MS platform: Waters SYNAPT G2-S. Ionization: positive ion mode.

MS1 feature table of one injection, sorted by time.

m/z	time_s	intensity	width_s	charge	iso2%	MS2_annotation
170.093	37	8.7e4	16	-	-
110.072	37	1.2e4	16	-	-
144.103	42	4.1e6	13	1	-
166.084	42	3.8e5	20	-	-
182.058	42	2.0e5	25	-	-
114.067	42	1.7e5	20	-	-
162.113	42	1.9e4	20	-	-
130.087	42	6.7e3	29	-	-
215.017	46	1.7e5	20	-	-
236.998	46	5.2e4	17	-	-
160.097	46	4.0e4	24	1	-
252.972	46	3.2e4	12	-	-
217.155	46	2.0e4	21	-	-
132.077	46	1.9e4	24	1	-
100.076	46	1.8e4	17	-	-
126.092	46	1.5e4	12	-	-
229.119	46	1.2e4	12	-	-
132.988	46	1.2e4	12	-	-
110.061	46	8.6e3	12	-	-
241.130	46	7.8e3	17	-	-
274.954	46	6.6e3	12	-	-
124.088	46	6.0e3	17	-	-
123.056	46	5.6e3	12	-	-
152.032	51	2.3e4	13	-	-
130.051	51	1.1e4	20	-	-
267.059	51	1.0e4	17	-	-
142.087	51	9.1e3	20	-	-
144.066	51	5.7e3	17	-	-
167.057	54	6.7e4	12	-	-
367.150	54	5.6e4	12	-	-
325.053	54	1.3e4	15	1	-
181.072	54	9.9e3	15	-	-
137.046	54	9.6e3	12	-	-
150.078	54	8.8e3	17	-	-
110.035	54	7.1e3	15	-	-
127.039	54	7.1e3	15	1	-
166.073	59	2.0e5	15	1	-	C6H8N5O+
262.128	59	2.6e4	17	-	-
149.046	59	1.3e4	15	-	-
367.063	59	8.6e3	15	-	-
124.051	59	6.4e3	15	-	-
202.119	63	3.8e4	17	1	-
146.082	63	3.4e4	17	-	-
247.129	63	2.6e4	17	1	-
235.119	63	2.2e4	17	-	-
136.076	63	1.6e4	17	-	-
118.087	63	1.1e4	41	-	-
182.081	63	1.0e4	20	1	-
165.055	63	9.6e3	17	-	-
123.044	63	8.7e3	17	-	-
119.050	63	7.4e3	17	-	-
230.102	63	6.6e3	17	-	-
240.095	63	6.4e3	20	-	-
212.054	63	5.5e3	17	-	-
147.044	63	5.4e3	17	-	-
215.139	63	5.3e3	25	-	-
344.059	66	2.1e4	15	-	-
238.155	66	1.7e4	12	-	-
122.097	66	1.6e4	15	-	-
160.108	66	1.3e4	12	-	-
204.134	66	1.1e4	12	-	-
384.115	66	8.9e3	37	1	-
384.187	66	7.1e3	25	1	-
231.084	71	1.8e4	20	-	-
129.055	71	1.3e4	15	-	-
252.073	71	6.9e3	40	-	-
125.024	71	6.8e3	25	-	-
341.047	71	6.5e3	20	-	-
199.108	71	6.5e3	20	-	-
241.155	75	4.4e4	33	-	-
170.093	75	2.8e4	17	1	-
218.082	75	7.8e3	12	-	-
245.161	75	5.6e3	17	-	-
174.124	79	7.0e4	21	1	1
154.050	79	4.6e4	17	-	-	C7H8NO3+
136.040	79	2.4e4	13	-	-
144.066	79	1.2e4	17	-	-
311.074	79	8.7e3	17	-	-
326.087	79	7.6e3	17	-	-
153.066	83	1.8e5	17	1	-
120.081	83	8.3e4	17	1	-
276.144	83	5.3e4	12	-	-
343.063	83	2.3e4	17	-	-
173.079	83	9.1e3	17	-	-
103.055	83	8.6e3	17	-	-
137.046	83	6.3e3	25	-	-
256.118	83	6.0e3	20	-	-
218.139	88	1.0e4	15	-	-
184.060	88	8.6e3	24	-	-
260.149	91	3.3e4	17	-	-
203.082	91	2.8e4	17	1	-	C11H11N2O2+
257.113	91	2.6e4	12	1	-
239.100	91	2.5e4	15	1	-
182.068	91	2.4e4	12	-	-
221.092	91	1.7e4	17	1	-	C11H13N2O3+
175.087	91	1.4e4	17	-	-
166.050	91	1.4e4	20	-	-
407.115	91	1.1e4	17	1	-
168.064	91	9.9e3	25	-	-
130.066	91	7.9e3	17	-	-
157.077	91	7.0e3	25	-	-
232.064	91	5.6e3	17	-	-
242.046	91	5.6e3	20	-	-
136.062	95	4.7e4	20	-	-
249.085	95	2.0e4	20	1	-
227.103	95	1.4e4	20	-	-
290.160	99	2.0e5	25	1	-
303.095	99	1.3e5	20	1	-
262.165	99	5.6e4	17	-	-
130.050	99	2.3e4	29	-	-
150.092	99	1.8e4	17	-	-
381.078	99	1.5e4	12	-	-
124.040	99	1.5e4	29	-	-
152.033	99	1.1e4	33	-	-
167.057	103	2.0e5	13	-	-	C6H7N4O2+
367.149	103	9.4e4	17	-	-	C17H23N2O7+
327.068	103	4.1e4	12	1	-
231.084	103	3.9e4	22	-	-
166.073	103	3.3e4	12	-	-
223.106	103	3.2e4	17	-	-
288.144	103	1.2e4	17	-	-
129.055	103	7.9e3	21	-	-
124.051	103	7.2e3	29	-	-
194.104	103	5.5e3	13	-	-
120.081	108	4.3e5	17	-	-
121.029	108	7.8e4	22	-	-
166.087	108	5.7e4	17	1	-	C9H11NO2 [M+H]+
302.160	108	3.9e4	17	-	-
181.097	108	3.5e4	26	-	-
206.044	108	2.9e4	38	-	-
182.080	108	2.9e4	26	-	-
171.064	108	1.9e4	22	-	-
218.042	108	1.9e4	25	-	-
165.066	108	1.9e4	12	-	-
163.087	108	1.8e4	21	-	-
184.097	108	1.7e4	17	-	-
367.063	108	1.5e4	17	-	-
256.118	108	1.4e4	21	-	-
401.141	108	1.3e4	17	-	-
107.050	108	1.3e4	17	-	-
274.165	108	1.1e4	13	-	-
118.087	108	8.9e3	12	-	-
170.081	108	8.8e3	13	-	-
110.035	108	8.4e3	12	-	-
178.050	108	7.2e3	25	-	-
204.066	108	5.8e3	24	-	-
226.119	108	5.4e3	25	-	-
124.076	108	5.4e3	17	-	-
180.089	111	8.6e5	13	-	-	C7H10N5O+
247.129	111	1.6e5	12	1	6
181.072	111	1.3e5	21	-	-
201.124	111	8.5e4	17	-	-
148.113	111	2.9e4	17	-	-
279.134	111	2.6e4	17	-	-
227.103	111	2.0e4	17	-	-
346.222	111	1.9e4	17	-	-
132.045	111	1.8e4	25	-	-
221.092	111	1.7e4	17	-	-
229.118	111	1.4e4	21	-	-
269.112	111	1.4e4	21	-	-
196.097	111	1.1e4	26	-	-
297.144	111	1.0e4	21	-	-
116.071	111	1.0e4	34	-	-
192.102	111	9.2e3	24	-	-
384.164	111	9.0e3	21	-	-
164.108	111	9.0e3	26	-	-
122.025	111	8.7e3	33	-	-
213.075	111	8.2e3	25	-	-
400.159	111	7.6e3	13	-	-
226.107	111	7.6e3	21	-	-
183.077	111	7.4e3	25	-	-
264.087	111	7.1e3	33	-	-
299.109	111	6.6e3	21	-	-
209.092	111	6.5e3	33	-	-
240.123	111	5.7e3	29	-	-
218.082	111	5.7e3	29	-	-
386.180	111	5.4e3	29	-	-
227.139	111	5.3e3	34	-	-
207.111	116	2.2e5	16	-	-
151.039	116	1.8e5	12	-	-
277.118	116	1.5e5	16	1	-	C14H17N2O4+
126.092	116	1.2e5	16	-	-
209.129	116	8.8e4	16	-	-
399.125	116	5.2e4	12	1	-
255.134	116	4.7e4	16	-	-
132.103	116	2.1e4	16	-	-
123.045	116	1.9e4	16	-	-
197.092	116	1.8e4	16	-	-
237.124	116	1.7e4	16	-	-
156.077	116	1.7e4	21	-	-
314.160	116	1.3e4	16	-	-
243.084	116	1.2e4	25	-	-
224.128	116	1.0e4	16	-	-
195.113	116	1.0e4	29	-	-
255.084	116	9.2e3	26	-	-
174.092	116	8.7e3	21	-	-
231.113	116	8.2e3	25	-	-
253.117	116	8.0e3	21	-	-
245.098	116	7.3e3	21	-	-
195.077	116	6.7e3	16	-	-
